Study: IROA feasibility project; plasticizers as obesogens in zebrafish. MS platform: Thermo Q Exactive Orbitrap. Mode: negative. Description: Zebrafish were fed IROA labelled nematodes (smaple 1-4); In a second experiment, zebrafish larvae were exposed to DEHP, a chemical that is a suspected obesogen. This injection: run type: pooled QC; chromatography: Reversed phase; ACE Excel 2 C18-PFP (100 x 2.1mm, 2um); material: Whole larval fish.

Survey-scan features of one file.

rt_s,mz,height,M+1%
50,203.001,6.5e4,-
51,290.560,3.2e5,-
51,627.136,2.6e5,27
51,89.075,1.4e5,-
51,86.024,9.3e4,-
51,100.988,8.9e4,-
51,88.902,7.7e4,-
51,233.077,5.0e5,-
51,290.575,3.2e5,-
51,239.040,6.7e4,-
51,621.124,4.2e5,-
51,329.030,1.7e5,-
51,88.899,1.4e5,-
51,132.013,1.3e5,-
51,203.103,8.6e4,-
51,84.008,8.4e4,-
51,182.013,1.2e5,-
51,347.004,2.1e5,-
51,247.027,1.8e5,-
51,919.230,1.5e5,-
51,387.116,1.4e5,-
51,217.082,1.3e5,-
51,389.052,1.3e5,-
51,189.021,1.2e5,-
51,913.209,1.0e5,26
51,233.047,1.0e5,-
51,897.246,1.0e5,-
51,377.086,8.6e4,-
51,935.192,7.5e4,-
52,287.054,1.4e5,-
52,177.004,1.2e5,-
52,622.127,1.1e5,-
52,341.110,6.9e4,-
52,431.103,1.0e5,-
52,119.976,7.4e4,-
52,637.092,5.3e5,26
52,127.051,3.0e5,-
52,659.075,1.1e5,-
52,951.167,8.4e4,-
52,245.078,8.4e4,-
